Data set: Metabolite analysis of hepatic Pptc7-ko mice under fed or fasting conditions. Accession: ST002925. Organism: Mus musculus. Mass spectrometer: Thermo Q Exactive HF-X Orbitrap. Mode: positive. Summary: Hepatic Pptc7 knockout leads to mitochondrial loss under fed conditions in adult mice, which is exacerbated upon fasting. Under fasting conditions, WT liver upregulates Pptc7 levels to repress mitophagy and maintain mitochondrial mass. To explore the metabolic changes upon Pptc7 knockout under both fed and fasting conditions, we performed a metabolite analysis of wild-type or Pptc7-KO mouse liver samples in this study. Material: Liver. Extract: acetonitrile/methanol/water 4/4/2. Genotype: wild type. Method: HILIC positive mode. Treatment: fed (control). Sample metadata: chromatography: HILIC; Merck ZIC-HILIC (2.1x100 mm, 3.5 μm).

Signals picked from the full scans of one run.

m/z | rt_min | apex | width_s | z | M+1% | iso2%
83.0500 | 24.13 | 8.9e5 | 9 | - | - | -
123.7487 | 24.13 | 6.4e5 | 2 | - | - | -
84.0561 | 24.14 | 1.5e6 | 3 | - | - | -
123.0074 | 24.14 | 3.4e5 | 7 | - | - | -
98.0478 | 24.15 | 3.1e6 | 2 | - | - | -
123.1510 | 24.15 | 3.5e5 | 4 | - | - | -
124.1591 | 24.15 | 3.1e5 | 4 | - | - | -
83.0608 | 24.16 | 2.8e6 | 16 | - | - | -
97.0764 | 24.16 | 1.1e6 | 4 | - | - | -
126.0937 | 24.16 | 7.6e5 | 8 | - | - | -
175.0976 | 24.16 | 6.9e5 | 9 | - | - | -
96.0686 | 24.17 | 8.8e5 | 4 | - | - | -
95.0563 | 24.18 | 7.1e5 | 11 | - | - | -
122.9895 | 24.19 | 1.2e6 | 9 | - | - | -
112.0634 | 24.19 | 1.0e6 | 9 | - | - | -
123.9961 | 24.19 | 1.0e6 | 7 | - | - | -
126.0937 | 24.25 | 8.7e5 | 19 | - | - | -
99.0556 | 24.26 | 3.0e6 | 5 | - | - | -
123.0550 | 24.28 | 7.8e5 | 5 | - | - | -
123.0071 | 24.31 | 3.9e5 | 6 | - | - | -
99.0556 | 24.32 | 3.3e6 | 3 | - | - | -
122.9921 | 24.32 | 1.1e6 | 3 | - | - | -
123.9988 | 24.32 | 8.6e5 | 3 | - | - | -
123.1508 | 24.32 | 3.3e5 | 20 | - | - | -
125.0840 | 24.33 | 3.8e6 | 19 | - | - | -
99.0555 | 24.37 | 3.6e6 | 2 | - | - | -
100.0827 | 24.37 | 6.1e5 | 51 | - | - | -
124.0616 | 24.37 | 3.4e5 | 18 | - | - | -
135.0535 | 24.37 | 3.0e5 | 23 | - | - | -
123.1679 | 24.38 | 3.2e6 | 2 | 1 | 7 | -
124.1767 | 24.38 | 2.4e6 | 2 | - | - | -
122.9895 | 24.38 | 2.3e6 | 2 | - | - | -
123.9960 | 24.38 | 1.8e6 | 6 | - | - | -
82.1012 | 24.38 | 8.9e5 | 2 | - | - | -
82.0042 | 24.38 | 6.8e5 | 5 | - | - | -
84.0560 | 24.39 | 1.4e6 | 2 | - | - | -
83.0500 | 24.42 | 1.1e6 | 9 | - | - | -
124.0140 | 24.43 | 3.4e5 | 6 | - | - | -
84.0560 | 24.44 | 1.3e6 | 6 | - | - | -
83.0608 | 24.48 | 2.5e6 | 11 | - | - | -
99.0556 | 24.49 | 3.1e6 | 5 | - | - | -
69.0453 | 24.51 | 3.7e5 | 12 | - | - | -
100.0396 | 24.53 | 2.4e6 | 16 | - | - | -
126.0936 | 24.53 | 6.7e5 | 2 | - | - | -
121.1012 | 24.53 | 3.1e5 | 14 | - | - | -
84.0560 | 24.54 | 1.4e6 | 3 | - | - | -
112.0634 | 24.54 | 1.3e6 | 11 | - | - | -
97.0764 | 24.54 | 9.0e5 | 10 | - | - | -
150.0791 | 24.54 | 4.7e5 | 13 | - | - | -
133.0586 | 24.54 | 4.2e5 | 18 | - | - | -
122.0712 | 24.55 | 9.3e5 | 4 | - | - | -
148.0865 | 24.55 | 9.0e5 | 8 | - | - | -
96.0686 | 24.55 | 8.2e5 | 7 | - | - | -
106.0402 | 24.55 | 5.4e5 | 12 | - | - | -
109.0397 | 24.55 | 3.7e5 | 13 | - | - | -
173.0818 | 24.55 | 3.5e5 | 11 | - | - | -
99.0556 | 24.56 | 3.4e6 | 3 | - | - | -
125.0840 | 24.57 | 3.8e6 | 4 | - | - | -
100.0396 | 24.60 | 2.1e6 | 2 | - | - | -
123.1678 | 24.61 | 2.9e6 | 9 | - | - | -
124.1766 | 24.61 | 2.9e6 | 3 | - | - | -
123.9962 | 24.61 | 2.3e6 | 2 | - | - | -
122.9895 | 24.61 | 2.2e6 | 3 | - | - | -
82.0042 | 24.61 | 6.5e5 | 3 | - | - | -
99.0556 | 24.62 | 3.5e6 | 8 | - | - | -
83.0500 | 24.62 | 1.0e6 | 9 | - | - | -
100.0396 | 24.64 | 1.7e6 | 5 | - | - | -
123.9975 | 24.66 | 1.2e6 | 2 | - | - | -
123.0553 | 24.66 | 6.6e5 | 12 | - | - | -
123.9961 | 24.70 | 1.6e6 | 3 | - | - | -
126.0937 | 24.74 | 7.2e5 | 12 | - | - | -
126.0937 | 24.77 | 7.5e5 | 4 | - | - | -
100.0396 | 24.78 | 2.2e6 | 9 | - | - | -
124.1768 | 24.83 | 2.2e6 | 8 | - | - | -
123.9976 | 24.83 | 1.6e6 | 3 | - | - | -
122.9920 | 24.84 | 1.4e6 | 2 | - | - | -
123.0557 | 24.84 | 6.2e5 | 5 | - | - | -
123.1168 | 24.84 | 4.3e5 | 40 | - | - | -
123.0074 | 24.84 | 3.6e5 | 5 | - | - | -
123.1510 | 24.84 | 3.6e5 | 15 | - | - | -
124.1598 | 24.84 | 3.2e5 | 4 | - | - | -
124.0614 | 24.89 | 3.1e5 | 3 | - | - | -
83.0608 | 24.90 | 2.0e6 | 5 | - | - | -
97.0764 | 24.92 | 6.2e5 | 5 | - | - | -
175.0976 | 24.92 | 3.8e5 | 9 | - | - | -
122.0712 | 24.93 | 8.8e5 | 6 | - | - | -
105.0449 | 24.93 | 6.9e5 | 5 | - | - | -
100.0396 | 24.94 | 1.8e6 | 3 | - | - | -
